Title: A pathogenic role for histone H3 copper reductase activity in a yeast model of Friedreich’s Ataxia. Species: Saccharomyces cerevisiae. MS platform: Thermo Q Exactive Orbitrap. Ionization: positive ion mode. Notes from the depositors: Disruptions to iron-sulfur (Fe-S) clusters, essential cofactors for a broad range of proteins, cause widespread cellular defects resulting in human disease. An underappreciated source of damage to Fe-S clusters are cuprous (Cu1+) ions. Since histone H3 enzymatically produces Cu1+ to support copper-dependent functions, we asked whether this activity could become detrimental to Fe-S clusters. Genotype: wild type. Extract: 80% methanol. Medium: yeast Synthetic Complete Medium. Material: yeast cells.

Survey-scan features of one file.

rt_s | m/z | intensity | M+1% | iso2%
416 | 389.2390 | 6.3e5 | 14 | -
416 | 219.0973 | 5.6e5 | - | -
416 | 322.1063 | 4.6e5 | - | -
416 | 430.2403 | 4.5e5 | - | -
416 | 455.1877 | 4.3e5 | - | -
416 | 446.1874 | 3.7e5 | - | -
416 | 191.1023 | 3.2e5 | - | -
416 | 193.0640 | 3.1e5 | - | -
416 | 287.1346 | 2.9e5 | - | -
416 | 286.0916 | 2.6e5 | - | -
416 | 412.2549 | 2.6e5 | - | -
416 | 173.0556 | 2.6e5 | - | -
416 | 302.1713 | 2.4e5 | - | -
416 | 317.2177 | 2.4e5 | - | -
416 | 245.1129 | 2.2e5 | - | -
416 | 260.1712 | 2.2e5 | - | -
416 | 304.1604 | 2.0e5 | - | -
416 | 192.0864 | 2.0e5 | - | -
416 | 308.0906 | 1.2e5 | - | -
419 | 218.1496 | 1.0e6 | - | -
419 | 360.2234 | 7.4e5 | - | -
419 | 120.0549 | 6.8e5 | - | -
419 | 193.0816 | 6.8e5 | - | -
419 | 291.1181 | 5.1e5 | - | -
419 | 442.2652 | 4.6e5 | - | -
419 | 339.1390 | 4.4e5 | - | -
419 | 400.1279 | 4.2e5 | - | -
419 | 412.1376 | 4.2e5 | - | -
419 | 252.1072 | 3.3e5 | - | -
419 | 350.1011 | 3.1e5 | - | -
419 | 369.1403 | 2.7e5 | - | -
419 | 439.2178 | 2.6e5 | - | -
419 | 389.2136 | 2.6e5 | - | -
419 | 410.1761 | 1.8e5 | - | -
419 | 359.2025 | 1.1e5 | - | -
422 | 338.1813 | 4.8e5 | - | -
422 | 102.0436 | 4.0e5 | - | -
422 | 529.2720 | 3.1e5 | - | -
422 | 102.0667 | 3.0e5 | - | -
422 | 253.6446 | 2.7e5 | - | -
422 | 466.2116 | 2.4e5 | - | -
422 | 341.2176 | 2.3e5 | - | -
422 | 275.1595 | 1.8e5 | - | -
424 | 332.0516 | 8.7e5 | - | -
424 | 393.2849 | 5.7e5 | - | -
424 | 161.0916 | 4.8e5 | - | -
424 | 380.0765 | 4.5e5 | - | -
424 | 442.1212 | 3.9e5 | - | -
424 | 232.1649 | 3.6e5 | - | -
424 | 323.0629 | 2.5e5 | - | -
424 | 110.0409 | 2.4e5 | - | -
424 | 329.2174 | 2.1e5 | - | -
424 | 261.1076 | 1.5e5 | - | -
424 | 328.1506 | 1.3e5 | - | -
427 | 156.0609 | 1.0e6 | - | -
427 | 254.0201 | 6.2e5 | - | -
427 | 133.0606 | 5.4e5 | - | -
427 | 148.0967 | 5.3e5 | - | -
427 | 95.0605 | 2.9e5 | - | -
427 | 369.2232 | 2.8e5 | - | -
427 | 261.0185 | 2.5e5 | - | -
427 | 167.0926 | 2.3e5 | - | -
427 | 332.1444 | 2.3e5 | - | -
427 | 163.0419 | 2.1e5 | - | -
427 | 110.0577 | 2.0e5 | - | -
427 | 93.0447 | 1.8e5 | - | -
427 | 285.6097 | 1.6e5 | - | -
427 | 93.0422 | 1.1e5 | - | -
430 | 290.1339 | 9.0e5 | - | -
430 | 111.0685 | 5.9e5 | - | -
430 | 333.1264 | 2.3e5 | - | -
430 | 332.9908 | 1.3e5 | - | -
433 | 523.1321 | 1.4e6 | 28 | -
433 | 178.0585 | 8.6e5 | - | -
433 | 112.0871 | 8.3e5 | - | -
433 | 522.1341 | 7.1e5 | - | -
433 | 81.0446 | 6.6e5 | - | -
433 | 258.1236 | 4.4e5 | - | -
433 | 310.1750 | 4.1e5 | - | -
433 | 200.0662 | 3.7e5 | - | -
433 | 110.0590 | 3.2e5 | - | -
433 | 370.1321 | 2.4e5 | - | -
433 | 83.0609 | 2.3e5 | - | -
433 | 144.0475 | 1.9e5 | - | -
433 | 425.2016 | 1.7e5 | - | -
433 | 139.0503 | 1.5e5 | - | -
433 | 361.2076 | 1.5e5 | - | -
433 | 395.4095 | 1.4e5 | - | -
433 | 137.0460 | 1.2e5 | - | -
436 | 233.1128 | 1.4e6 | 13 | -
436 | 265.0847 | 1.3e6 | - | -
436 | 369.0600 | 1.0e6 | 13 | -
436 | 193.6108 | 6.8e5 | - | -
436 | 249.6368 | 5.7e5 | - | -
436 | 220.0924 | 3.7e5 | - | -
436 | 230.0784 | 2.2e5 | - | -
436 | 346.3234 | 2.0e5 | - | -
439 | 294.1177 | 1.4e6 | - | -
439 | 156.0914 | 1.1e6 | - | -
439 | 436.2394 | 5.6e5 | 19 | -
439 | 111.0555 | 4.8e5 | - | -
439 | 228.6315 | 4.2e5 | - | -
439 | 346.0169 | 3.8e5 | - | -
439 | 456.2547 | 3.2e5 | - | -
439 | 317.1923 | 2.8e5 | - | -
439 | 408.2329 | 2.5e5 | - | -
439 | 363.0881 | 1.9e5 | - | -
439 | 285.1280 | 1.5e5 | - | -
441 | 284.0793 | 8.5e5 | - | -
441 | 424.1791 | 8.5e5 | 18 | -
441 | 131.0814 | 5.8e5 | - | -
441 | 91.0524 | 4.2e5 | - | -
441 | 497.4783 | 3.7e5 | 79 | -
441 | 821.1993 | 3.5e5 | - | -
441 | 373.2181 | 2.3e5 | - | -
441 | 274.1507 | 2.2e5 | - | -
441 | 231.0974 | 2.2e5 | - | -
441 | 488.2450 | 2.2e5 | - | -
441 | 405.1600 | 1.4e5 | - | -
441 | 401.0590 | 1.1e5 | - | -
441 | 88.0761 | 1.1e5 | - | -
441 | 242.6293 | 9.8e4 | - | -
444 | 131.0527 | 8.3e5 | - | -
444 | 219.6388 | 6.8e5 | 25 | -
444 | 204.0977 | 5.8e5 | - | -
444 | 90.0321 | 4.9e5 | - | -
444 | 90.0436 | 4.2e5 | - | -
444 | 90.0642 | 3.8e5 | - | -
444 | 90.0668 | 3.8e5 | - | -
444 | 90.0590 | 3.3e5 | - | -
444 | 345.2127 | 2.6e5 | - | -
444 | 205.1188 | 2.3e5 | - | -
444 | 217.2134 | 2.3e5 | - | -
447 | 345.0774 | 1.0e6 | - | -
447 | 302.1454 | 8.7e5 | - | -
447 | 213.6264 | 6.2e5 | - | -
447 | 74.0141 | 4.6e5 | - | -
447 | 405.2086 | 4.0e5 | - | -
447 | 148.0421 | 3.7e5 | - | -
447 | 313.1429 | 2.5e5 | - | -
447 | 262.1759 | 1.6e5 | - | -
450 | 130.0560 | 1.0e6 | - | -
450 | 130.0321 | 8.2e5 | - | -
450 | 218.1265 | 7.3e5 | - | -
450 | 130.0432 | 5.0e5 | - | -
450 | 217.1184 | 4.6e5 | - | -
450 | 377.2022 | 3.9e5 | - | -
450 | 130.0383 | 2.5e5 | - | -
450 | 438.2703 | 2.2e5 | - | -
450 | 270.1558 | 1.9e5 | - | -
450 | 74.1256 | 1.1e5 | - | -
453 | 130.0095 | 9.2e5 | - | -
453 | 169.0579 | 7.7e5 | - | -
453 | 812.1995 | 7.4e5 | - | -
453 | 130.0691 | 6.5e5 | - | -
453 | 513.1342 | 3.6e5 | - | -
453 | 335.1921 | 2.6e5 | - | -
453 | 358.0648 | 1.6e5 | - | -
453 | 284.1183 | 1.6e5 | - | -
456 | 130.0662 | 1.4e6 | - | -
456 | 130.0548 | 1.3e6 | - | -
456 | 131.0471 | 9.5e5 | - | -
456 | 308.1253 | 5.7e5 | - | -
456 | 323.1169 | 4.5e5 | - | -
456 | 503.1393 | 4.3e5 | - | -
456 | 91.3085 | 3.6e5 | - | -
456 | 164.0913 | 2.7e5 | - | -
456 | 74.0237 | 2.0e5 | - | -
456 | 419.3147 | 1.9e5 | - | -
456 | 323.1532 | 1.6e5 | - | -
459 | 233.6420 | 1.4e6 | 25 | -
459 | 112.0393 | 1.7e5 | - | -
461 | 130.0336 | 1.2e6 | - | -
461 | 130.0115 | 9.4e5 | - | -
461 | 469.0701 | 6.5e5 | - | -
461 | 133.1013 | 5.0e5 | - | -
461 | 130.0636 | 4.7e5 | - | -
461 | 810.1837 | 3.8e5 | - | -
461 | 73.9015 | 3.3e5 | - | -
461 | 130.0583 | 3.2e5 | - | -
461 | 249.4941 | 2.9e5 | - | -
461 | 348.2419 | 2.1e5 | - | -
464 | 130.0452 | 1.2e6 | - | -
464 | 129.0659 | 1.2e6 | - | -
464 | 147.0911 | 9.6e5 | - | -
464 | 768.1218 | 9.1e5 | 30 | -
464 | 288.1549 | 7.2e5 | - | -
464 | 130.0410 | 4.8e5 | - | -
464 | 133.0436 | 4.5e5 | - | -
464 | 97.0279 | 2.4e5 | - | -
467 | 397.1382 | 1.0e6 | - | -
467 | 350.0747 | 9.4e5 | - | -
467 | 598.1315 | 5.7e5 | - | -
467 | 133.0652 | 5.3e5 | - | -
467 | 146.9334 | 5.3e5 | - | -
467 | 146.0921 | 4.8e5 | - | -
467 | 352.1166 | 2.5e5 | - | -
467 | 321.1764 | 2.2e5 | - | -
467 | 347.9973 | 2.2e5 | - | -
470 | 87.0557 | 1.5e6 | - | -
470 | 136.5893 | 1.5e6 | - | -
470 | 272.1714 | 1.2e6 | - | -
470 | 316.1609 | 1.2e6 | - | -
470 | 157.0968 | 1.0e6 | - | -
470 | 134.0576 | 8.7e5 | - | -
470 | 73.9016 | 4.9e5 | - | -
470 | 914.1783 | 4.6e5 | - | -
470 | 115.0868 | 4.6e5 | - | -
470 | 122.0271 | 2.6e5 | - | -
470 | 267.1072 | 2.3e5 | - | -
470 | 261.1553 | 2.2e5 | - | -
470 | 442.1927 | 2.1e5 | - | -
470 | 348.1437 | 2.0e5 | - | -
470 | 311.1234 | 2.0e5 | - | -
473 | 388.1278 | 9.7e5 | - | -
473 | 360.1494 | 5.3e5 | - | -
473 | 251.0558 | 5.3e5 | - | -
473 | 329.1927 | 3.9e5 | - | -
473 | 542.0679 | 3.8e5 | - | -
473 | 344.1482 | 2.7e5 | - | -
473 | 350.1205 | 2.7e5 | - | -
473 | 462.1571 | 2.2e5 | - | -
473 | 194.0844 | 2.0e5 | - | -
473 | 364.1166 | 1.9e5 | - | -
473 | 206.0481 | 1.9e5 | - | -
473 | 473.1195 | 1.6e5 | - | -
475 | 277.1026 | 1.3e6 | - | -
475 | 971.1996 | 1.1e6 | - | -
475 | 655.1536 | 9.8e5 | - | -
475 | 204.1341 | 8.9e5 | - | -
475 | 361.1822 | 8.6e5 | - | -
475 | 301.1869 | 7.5e5 | - | -
475 | 454.1599 | 3.6e5 | - | -
475 | 252.0676 | 3.3e5 | - | -
475 | 234.0429 | 3.3e5 | - | -
475 | 315.1582 | 2.3e5 | - | -
475 | 367.1644 | 2.2e5 | - | -
475 | 442.7468 | 2.0e5 | - | -
475 | 320.0909 | 2.0e5 | - | -
475 | 249.0539 | 1.7e5 | - | -
475 | 156.0916 | 1.7e5 | - | -
475 | 188.0374 | 1.5e5 | - | -
475 | 238.0709 | 1.4e5 | - | -
475 | 202.0709 | 1.4e5 | - | -
475 | 123.0781 | 1.1e5 | - | -
478 | 307.9496 | 1.3e6 | - | -
478 | 308.1664 | 9.9e5 | - | -
478 | 463.1599 | 7.0e5 | - | -
478 | 308.0614 | 6.5e5 | - | -
478 | 346.2082 | 5.3e5 | - | -
478 | 87.0445 | 4.7e5 | - | -
478 | 309.2827 | 4.4e5 | - | -
478 | 293.1340 | 4.2e5 | - | -
478 | 86.0605 | 3.8e5 | - | -
478 | 309.1950 | 3.5e5 | - | -
478 | 144.0654 | 3.0e5 | - | -
478 | 106.0461 | 2.8e5 | - | -
478 | 549.1969 | 2.8e5 | - | -
478 | 83.0609 | 2.4e5 | - | -
478 | 106.0612 | 2.3e5 | - | -
478 | 346.3240 | 2.3e5 | - | -
478 | 337.0788 | 2.3e5 | - | -
478 | 208.0638 | 1.6e5 | - | -
478 | 81.0442 | 1.1e5 | - | -
481 | 519.1782 | 1.3e6 | 20 | -
481 | 76.0214 | 1.1e6 | - | -
481 | 233.0586 | 9.5e5 | - | -
481 | 156.0713 | 8.1e5 | - | -
481 | 148.0965 | 7.0e5 | - | -
481 | 263.0869 | 6.5e5 | - | -
481 | 330.0725 | 6.1e5 | - | -
481 | 379.1274 | 5.6e5 | - | -
481 | 333.1765 | 4.5e5 | - | -
481 | 106.0375 | 4.0e5 | - | -
481 | 156.1035 | 3.6e5 | - | -
481 | 106.0626 | 3.5e5 | - | -
481 | 243.0973 | 3.5e5 | - | -
481 | 106.0386 | 3.5e5 | - | -
481 | 106.0532 | 3.4e5 | - | -
481 | 338.1824 | 3.0e5 | - | -
481 | 316.1496 | 2.8e5 | - | -
481 | 276.1190 | 2.7e5 | - | -
481 | 106.0348 | 2.6e5 | - | -
481 | 107.0472 | 2.6e5 | - | -
481 | 291.0642 | 2.5e5 | - | -
481 | 290.0800 | 2.1e5 | - | -
481 | 142.0318 | 1.5e5 | - | -
481 | 213.0939 | 1.4e5 | - | -
484 | 88.0398 | 1.2e6 | - | -
484 | 139.0978 | 1.2e6 | - | -
484 | 309.1561 | 7.5e5 | - | -
484 | 203.1136 | 4.8e5 | - | -
484 | 162.0216 | 4.6e5 | - | -
484 | 163.0977 | 4.5e5 | - | -
484 | 156.0999 | 4.5e5 | - | -
484 | 76.0201 | 4.0e5 | - | -
484 | 303.1769 | 3.6e5 | - | -
484 | 215.0312 | 2.7e5 | - | -
484 | 390.1978 | 2.5e5 | - | -
484 | 391.1927 | 2.5e5 | - | -
484 | 77.2836 | 2.2e5 | - | -
484 | 346.1718 | 1.9e5 | - | -
486 | 337.1235 | 1.3e6 | - | -
486 | 523.1466 | 4.8e5 | - | -
486 | 275.1710 | 1.6e5 | - | -
489 | 732.1264 | 3.4e5 | - | -
489 | 302.1347 | 1.8e5 | - | -
492 | 218.1497 | 1.3e6 | - | -
492 | 483.1857 | 1.0e6 | 25 | -
492 | 144.9823 | 9.1e5 | - | -
492 | 130.0331 | 7.4e5 | - | -
492 | 130.0096 | 4.5e5 | - | -
492 | 85.0288 | 3.0e5 | - | -
492 | 298.0965 | 2.3e5 | - | -
495 | 130.0447 | 8.4e5 | - | -
495 | 130.0549 | 8.3e5 | - | -
495 | 320.1560 | 7.2e5 | - | -
495 | 84.0424 | 6.4e5 | - | -
495 | 131.0468 | 5.9e5 | - | -
495 | 283.0772 | 3.8e5 | - | -
495 | 362.0840 | 3.1e5 | - | -
495 | 75.0313 | 3.0e5 | - | -
498 | 113.0711 | 1.3e6 | - | -
498 | 130.0672 | 8.6e5 | - | -
498 | 130.0890 | 5.7e5 | - | -
498 | 166.0861 | 3.8e5 | - | -
498 | 130.0571 | 3.4e5 | - | -
498 | 103.0626 | 2.5e5 | - | -
498 | 285.0740 | 2.0e5 | - | -
500 | 177.1003 | 1.5e6 | - | -
500 | 295.1133 | 1.4e6 | 13 | -
500 | 176.0948 | 9.5e5 | - | -
500 | 176.0965 | 9.1e5 | - | -
500 | 351.1975 | 8.6e5 | - | -
500 | 176.0770 | 8.1e5 | - | -
500 | 176.0922 | 6.9e5 | - | -
500 | 470.1435 | 6.3e5 | - | -
500 | 130.0345 | 6.2e5 | - | -
500 | 114.0552 | 3.8e5 | - | -
500 | 234.1080 | 3.6e5 | - | -
500 | 292.1497 | 3.5e5 | - | -
500 | 113.0000 | 3.2e5 | - | -
500 | 70.0649 | 2.3e5 | - | -
500 | 73.0284 | 1.3e5 | - | -
503 | 359.1475 | 9.1e5 | - | -
503 | 130.0658 | 7.0e5 | - | -
503 | 312.1771 | 6.2e5 | - | -
503 | 332.6570 | 5.4e5 | - | -
503 | 130.0109 | 5.2e5 | - | -
503 | 279.1268 | 4.2e5 | - | -
503 | 305.1812 | 3.7e5 | - | -
506 | 134.0378 | 1.2e6 | - | -
506 | 134.0030 | 1.1e6 | - | -
506 | 248.0316 | 4.4e5 | - | -
506 | 134.0843 | 3.6e5 | - | -
506 | 224.0583 | 3.0e5 | - | -
506 | 418.2036 | 3.0e5 | - | -
506 | 186.0522 | 2.4e5 | - | -
509 | 219.0973 | 1.5e6 | - | -
509 | 306.1290 | 1.5e6 | 13 | -
509 | 134.0258 | 1.2e6 | - | -
509 | 247.0474 | 1.1e6 | - | -
509 | 249.0537 | 6.4e5 | - | -
509 | 144.0655 | 3.7e5 | - | -
509 | 156.0547 | 3.4e5 | - | -
509 | 220.0814 | 3.4e5 | - | -
509 | 198.7106 | 3.2e5 | - | -
509 | 238.0707 | 3.0e5 | - | -
509 | 117.1023 | 2.3e5 | - | -
509 | 117.0742 | 1.9e5 | - | -
509 | 214.0987 | 1.5e5 | - | -
509 | 252.0730 | 1.4e5 | - | -
512 | 157.0606 | 1.1e6 | - | -
512 | 175.0712 | 7.1e5 | - | -
512 | 295.1219 | 5.5e5 | - | -
512 | 270.1001 | 5.2e5 | - | -
512 | 345.0333 | 1.8e5 | - | -
512 | 121.0690 | 1.6e5 | - | -
512 | 174.0760 | 1.5e5 | - | -
512 | 182.0812 | 1.2e5 | - | -
515 | 172.0714 | 9.7e5 | - | -
515 | 306.0581 | 8.3e5 | - | -
515 | 277.1502 | 4.8e5 | - | -
515 | 164.0551 | 4.3e5 | - | -
515 | 201.1106 | 4.0e5 | - | -
515 | 302.1342 | 3.0e5 | - | -
515 | 156.0249 | 2.7e5 | - | -
515 | 560.0780 | 1.6e5 | - | -
515 | 224.6020 | 1.3e5 | - | -
518 | 458.0799 | 1.3e6 | - | -
518 | 292.1022 | 1.2e6 | 10 | -
518 | 131.0779 | 1.1e6 | - | -
518 | 303.1769 | 1.0e6 | - | -
518 | 250.0921 | 7.9e5 | - | -
518 | 131.1576 | 6.4e5 | - | -
518 | 131.1110 | 3.9e5 | - | -
518 | 489.1137 | 3.3e5 | - | -
518 | 74.0969 | 3.1e5 | - | -
518 | 275.0522 | 2.7e5 | - | -
518 | 72.0814 | 2.5e5 | - | -
